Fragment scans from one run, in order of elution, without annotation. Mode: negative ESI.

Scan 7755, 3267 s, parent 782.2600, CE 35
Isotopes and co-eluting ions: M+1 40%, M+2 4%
452.425:5 470.378:4 606.273:100 638.326:4 653.782:5 678.461:3 737.377:5 738.476:11 764.509:9

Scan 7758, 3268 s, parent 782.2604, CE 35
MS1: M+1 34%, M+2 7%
472.271:5 490.438:4 562.482:9 576.013:7 606.243:100 723.384:4 734.275:4 735.506:5 738.473:9 739.461:9 752.271:4 762.482:4 763.834:7 764.447:24

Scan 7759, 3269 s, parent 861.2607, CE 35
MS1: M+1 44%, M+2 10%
283.130:5 315.225:4 327.156:9 339.173:5 359.078:26 360.174:5 401.220:8 443.166:39 444.213:10 471.213:3 503.212:100 504.267:22 517.236:8 829.220:7

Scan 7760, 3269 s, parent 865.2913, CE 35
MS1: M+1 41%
311.053:80 357.198:34 411.235:26 504.442:18 505.279:86 507.170:26 517.303:36 535.332:52 553.295:100 669.528:9 697.202:10 829.390:8 832.366:8 846.662:12

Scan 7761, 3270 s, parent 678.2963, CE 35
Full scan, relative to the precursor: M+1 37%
554.366:3 590.432:35 634.294:100

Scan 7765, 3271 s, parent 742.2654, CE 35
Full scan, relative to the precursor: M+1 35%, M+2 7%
254.087:11 272.124:24 308.212:17 565.613:11 566.227:100 624.334:21 642.378:10 680.265:7 682.466:8 694.619:12 698.368:14 706.315:78 723.518:15 724.206:62

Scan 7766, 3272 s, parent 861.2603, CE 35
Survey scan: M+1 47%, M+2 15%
283.120:7 325.256:4 327.203:7 339.216:5 359.148:21 360.227:5 373.163:4 401.166:7 443.180:39 444.349:6 503.197:100 504.258:21 517.169:8 829.290:9

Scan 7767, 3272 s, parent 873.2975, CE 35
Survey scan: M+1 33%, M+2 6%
272.067:20 293.239:19 306.168:28 308.190:16 563.993:9 566.283:23 600.228:100 601.416:17 744.277:75 745.288:19 829.300:8 843.288:9 855.279:49 856.429:18

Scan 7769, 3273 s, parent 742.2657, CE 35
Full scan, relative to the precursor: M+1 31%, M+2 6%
254.126:17 272.143:26 308.235:16 433.322:4 548.253:4 566.231:100 624.404:14 642.302:10 680.304:9 682.235:17 694.383:15 698.412:14 706.325:76 724.246:73

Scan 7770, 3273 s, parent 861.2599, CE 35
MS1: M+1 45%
283.127:5 315.258:4 325.114:5 327.146:10 339.318:5 359.085:24 401.127:11 443.228:36 444.264:9 503.206:100 504.197:22 517.254:7 829.272:8 830.228:4

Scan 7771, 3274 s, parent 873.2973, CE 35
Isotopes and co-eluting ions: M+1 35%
272.228:23 293.234:19 306.021:35 564.180:12 566.286:35 567.427:9 600.149:100 601.239:34 744.342:75 745.423:22 829.464:6 843.335:9 855.270:58 856.278:33

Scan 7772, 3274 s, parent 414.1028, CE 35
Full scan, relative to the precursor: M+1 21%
163.996:100 195.209:6 208.042:5 209.045:14 322.119:4 342.106:8 353.287:6 369.367:7 369.984:59 371.040:3 378.184:6 395.398:6

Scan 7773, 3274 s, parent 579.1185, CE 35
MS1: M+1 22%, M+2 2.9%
375.122:100 376.117:18

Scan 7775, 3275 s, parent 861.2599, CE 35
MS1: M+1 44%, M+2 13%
283.275:4 315.295:4 327.091:7 339.166:5 359.154:26 401.285:12 443.150:42 503.203:100 517.244:6 816.322:4 829.315:8

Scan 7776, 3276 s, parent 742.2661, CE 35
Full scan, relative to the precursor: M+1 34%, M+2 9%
254.021:11 272.095:18 308.180:15 566.256:100 624.372:12 642.426:11 680.333:5 682.293:12 694.377:13 698.383:18 705.809:4 706.425:56 723.363:8 724.173:58

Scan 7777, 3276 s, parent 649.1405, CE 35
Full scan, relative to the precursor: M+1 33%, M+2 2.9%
473.494:13 587.279:4 604.253:4 605.304:100 630.305:3 631.272:9

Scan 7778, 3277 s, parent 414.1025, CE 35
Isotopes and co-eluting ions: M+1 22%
164.047:100 207.974:6 209.161:15 210.045:5 308.307:3 333.282:3 367.452:5 368.173:5 370.255:31 378.285:3 395.475:3 396.167:6

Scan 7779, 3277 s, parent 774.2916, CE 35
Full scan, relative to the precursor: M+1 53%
308.167:5 566.294:11 576.415:3 654.402:4 724.149:8 729.765:5 730.426:4 742.186:100 756.169:5

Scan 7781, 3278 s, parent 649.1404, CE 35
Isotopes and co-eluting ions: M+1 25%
307.232:3 419.330:5 473.445:16 486.803:4 557.443:4 566.355:3 589.534:4 603.812:9 605.235:100 619.805:3 630.624:5 631.405:5

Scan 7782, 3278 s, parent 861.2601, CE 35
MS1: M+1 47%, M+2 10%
325.272:4 327.174:8 359.152:22 373.182:5 401.196:8 415.186:4 443.141:35 502.721:7 503.337:100 517.289:6 816.199:9 817.313:4 829.328:12 843.253:4

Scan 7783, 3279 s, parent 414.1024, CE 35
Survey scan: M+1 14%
164.042:100 207.862:3 208.982:9 284.982:8 318.078:4 353.071:4 367.267:3 369.389:12 370.177:27 396.199:5

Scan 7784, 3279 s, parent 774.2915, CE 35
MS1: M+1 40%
308.162:4 566.343:14 654.240:6 724.147:7 729.533:4 742.224:100 755.813:4 756.452:4

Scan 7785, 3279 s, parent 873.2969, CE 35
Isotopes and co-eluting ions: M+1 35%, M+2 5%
254.074:6 272.149:22 293.233:23 306.044:34 564.225:9 565.402:5 566.341:27 567.341:7 600.193:100 601.281:26 744.277:73 745.367:20 855.289:55 856.311:26

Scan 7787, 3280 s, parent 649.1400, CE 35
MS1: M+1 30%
399.151:6 417.206:7 552.757:4 563.311:5 589.067:5 605.194:100 630.368:5

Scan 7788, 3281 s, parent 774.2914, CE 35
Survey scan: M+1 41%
298.734:3 308.245:5 566.188:15 654.360:3 723.925:5 730.277:7 742.258:100 756.122:3

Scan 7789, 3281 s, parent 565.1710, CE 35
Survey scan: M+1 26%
256.246:6 269.248:7 270.273:10 271.165:27 314.077:10 315.196:28 368.180:7 369.179:64 385.157:26 386.168:21 491.341:38 521.395:12 535.276:100 547.399:8

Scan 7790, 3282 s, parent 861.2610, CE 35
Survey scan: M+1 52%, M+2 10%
309.283:4 327.226:11 359.105:23 373.186:6 401.034:5 431.339:4 443.263:27 503.305:100 517.359:4 787.571:4 816.285:5 817.383:4 829.397:13 842.339:4

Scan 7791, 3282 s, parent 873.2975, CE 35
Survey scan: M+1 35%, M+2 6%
272.143:34 293.190:23 306.029:35 308.126:24 566.237:33 567.273:21 600.224:44 601.212:100 602.350:68 745.317:97 746.305:61 831.366:28 856.248:86 857.106:58

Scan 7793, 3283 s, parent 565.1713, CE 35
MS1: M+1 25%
269.067:13 270.198:14 271.192:21 314.119:12 315.223:36 369.243:65 385.193:29 386.117:26 473.384:9 491.294:41 505.339:9 521.169:10 535.241:100 547.190:13

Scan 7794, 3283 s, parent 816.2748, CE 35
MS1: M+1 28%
377.192:5 470.251:5 488.243:16 506.237:47 524.215:4 540.316:19 542.189:26 605.242:6 744.380:9 762.308:5 772.475:4 780.377:10 797.768:40 798.381:100

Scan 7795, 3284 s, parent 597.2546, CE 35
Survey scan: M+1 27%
325.125:5 421.191:9 425.263:6 463.133:5 518.414:6 519.270:15 535.026:12 537.459:6 541.290:83 549.266:6 551.017:6 553.145:7 575.490:5 579.281:100

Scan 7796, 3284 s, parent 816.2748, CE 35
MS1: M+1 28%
377.273:6 488.219:16 489.304:4 506.197:32 507.224:7 524.227:10 542.157:100 543.195:4 636.331:6 745.292:4 782.391:6 799.256:26 800.322:35

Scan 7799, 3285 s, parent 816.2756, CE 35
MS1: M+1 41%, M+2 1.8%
377.117:4 488.244:12 504.282:3 506.273:39 540.303:12 542.241:19 744.401:7 762.219:4 780.354:8 797.560:11 798.353:100

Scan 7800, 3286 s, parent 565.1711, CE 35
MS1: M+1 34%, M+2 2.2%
269.021:8 270.139:13 271.165:20 314.205:11 315.179:23 368.066:10 369.159:66 385.172:27 386.052:23 491.311:43 505.210:9 521.311:9 535.244:100 547.347:10

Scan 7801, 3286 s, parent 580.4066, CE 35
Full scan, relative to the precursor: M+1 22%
305.982:6 375.136:100 376.151:78 377.199:14 461.493:3 482.428:6 500.242:7 534.463:29 536.249:25 562.288:7

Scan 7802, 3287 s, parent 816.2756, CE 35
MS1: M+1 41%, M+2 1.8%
377.156:8 488.246:15 506.181:40 507.256:14 524.277:8 540.260:4 541.350:6 542.304:100 543.178:6 636.196:4 745.270:6 781.450:4 799.278:60 800.306:37

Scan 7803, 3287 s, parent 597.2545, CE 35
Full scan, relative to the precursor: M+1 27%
175.009:4 421.168:4 465.400:8 474.062:5 479.241:6 503.221:4 519.403:8 533.089:4 535.282:4 537.179:4 541.347:73 553.285:10 563.511:4 579.291:100

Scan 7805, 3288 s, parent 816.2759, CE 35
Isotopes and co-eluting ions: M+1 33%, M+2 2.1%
377.281:3 488.274:13 506.245:40 540.207:10 542.300:20 744.381:6 762.331:3 780.244:9 797.503:17 798.344:100

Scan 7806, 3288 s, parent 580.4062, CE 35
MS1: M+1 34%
305.987:8 375.114:91 376.156:100 377.185:12 386.414:6 462.199:5 484.506:3 500.350:18 506.288:4 534.491:54 535.526:6 536.359:58 562.141:4

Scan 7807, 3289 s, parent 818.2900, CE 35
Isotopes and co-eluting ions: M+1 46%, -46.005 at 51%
377.276:5 488.241:15 489.262:5 506.189:37 507.221:15 524.306:10 542.188:100 543.167:8 745.436:5 764.490:3 781.281:4 782.271:6 799.303:72 800.419:40

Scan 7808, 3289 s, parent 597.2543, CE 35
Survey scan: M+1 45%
253.124:5 391.298:4 399.325:3 417.195:4 479.392:10 499.609:4 519.313:17 533.488:4 535.303:7 537.261:4 541.471:65 551.099:6 553.372:8 579.310:100

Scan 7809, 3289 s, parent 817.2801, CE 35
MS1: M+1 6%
377.181:4 444.187:4 488.245:11 489.347:4 506.186:47 507.295:8 540.231:12 542.224:26 543.181:4 744.271:10 780.305:8 781.287:4 798.313:100 799.347:43

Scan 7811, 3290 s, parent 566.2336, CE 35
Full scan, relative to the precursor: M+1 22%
316.129:3 369.234:4 370.208:8 385.665:4 486.318:4 492.359:3 504.376:7 522.365:100 536.317:17

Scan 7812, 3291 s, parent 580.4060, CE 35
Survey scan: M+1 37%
306.163:12 375.221:65 376.170:66 377.258:9 386.322:10 412.206:7 462.199:5 482.323:6 494.245:4 507.225:4 534.444:60 536.233:100 550.431:5 562.325:11

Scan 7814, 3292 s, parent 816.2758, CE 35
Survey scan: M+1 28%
488.234:13 489.277:3 506.216:43 507.170:8 540.274:14 541.486:4 542.212:20 543.312:6 744.321:10 745.188:4 780.200:6 781.416:3 798.309:100 799.328:41

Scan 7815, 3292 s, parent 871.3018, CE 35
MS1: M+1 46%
272.162:10 293.190:20 306.135:13 561.174:10 564.323:20 566.341:13 597.502:9 598.338:100 674.197:14 675.215:14 742.288:95 827.009:14 852.646:17 853.404:68

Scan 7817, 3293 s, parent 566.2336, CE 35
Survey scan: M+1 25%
468.347:3 486.384:6 504.302:4 522.294:100 536.280:6

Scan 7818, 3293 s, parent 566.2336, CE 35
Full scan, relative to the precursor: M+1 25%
369.076:6 487.336:5 493.331:3 505.324:7 523.211:100 537.237:12

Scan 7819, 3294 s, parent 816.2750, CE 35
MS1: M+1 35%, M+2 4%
377.287:4 488.101:10 506.204:39 507.268:8 540.247:13 541.367:4 542.236:17 543.312:5 744.319:9 780.354:7 798.350:100 799.305:32

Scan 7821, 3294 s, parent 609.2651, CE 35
213.084:6 415.127:8 417.201:9 447.073:6 463.138:9 477.318:5 479.097:10 497.300:10 513.317:6 531.255:100 545.430:7 564.933:10 590.909:87 591.530:7

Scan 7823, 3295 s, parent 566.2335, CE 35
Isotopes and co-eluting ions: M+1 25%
486.338:5 504.219:3 522.287:100

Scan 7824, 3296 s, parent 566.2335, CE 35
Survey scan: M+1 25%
487.409:5 522.307:28 523.280:100 537.431:6

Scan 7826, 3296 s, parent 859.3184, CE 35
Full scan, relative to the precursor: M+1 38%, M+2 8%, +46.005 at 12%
254.009:11 272.148:40 290.083:5 308.076:64 550.229:100 551.001:5 634.706:5 730.341:35 763.208:5 813.121:5 815.037:20 815.666:9 836.537:4 841.297:29

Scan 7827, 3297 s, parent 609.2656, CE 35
375.203:8 393.414:4 415.259:4 417.344:5 512.374:10 531.212:100 547.412:6 563.548:6 564.452:9 567.243:4 586.196:4 587.466:5 590.991:51 591.857:5

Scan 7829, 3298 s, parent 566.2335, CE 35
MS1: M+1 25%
487.112:7 505.380:3 522.321:19 523.378:100

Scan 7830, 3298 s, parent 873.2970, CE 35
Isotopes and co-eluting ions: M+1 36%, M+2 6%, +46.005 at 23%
254.107:8 272.174:22 293.249:30 306.107:39 327.239:8 566.336:33 596.247:12 600.235:100 726.402:7 743.202:14 744.300:96 828.882:7 854.593:12 855.390:68

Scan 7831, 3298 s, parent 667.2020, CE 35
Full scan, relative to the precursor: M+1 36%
219.168:12 307.153:11 310.349:8 311.218:67 322.126:13 323.230:24 325.160:28 337.267:64 355.159:30 517.273:13 621.232:15 637.365:100 639.361:11 649.263:43

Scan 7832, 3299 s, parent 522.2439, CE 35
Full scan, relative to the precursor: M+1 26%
317.125:3 361.161:10 397.147:81 442.308:4 468.383:26 486.397:100 504.039:5

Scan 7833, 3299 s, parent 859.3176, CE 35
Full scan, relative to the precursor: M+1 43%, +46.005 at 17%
254.227:17 272.153:29 290.098:7 308.055:62 480.344:5 532.135:8 550.208:100 586.273:8 607.440:5 730.316:13 797.254:12 815.352:21 828.979:8 841.353:47

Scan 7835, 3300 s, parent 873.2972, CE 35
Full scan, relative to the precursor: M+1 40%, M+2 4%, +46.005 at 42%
272.121:20 293.169:25 306.092:35 327.089:7 566.241:31 595.988:10 600.163:100 726.393:8 743.699:22 744.408:74 829.383:12 843.282:8 854.195:8 855.342:74

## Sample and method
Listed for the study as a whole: Petroselinum crispum, blank sample
Instrument: LTQ-FT (Thermo Fisher Scientific)
Sample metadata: treatment: cultivation shelf grown, 34S labeled; cultivar: Paramount; tissue: root; organism: Petroselinum crispum
Study: LC-MS analysis of parsley
Repository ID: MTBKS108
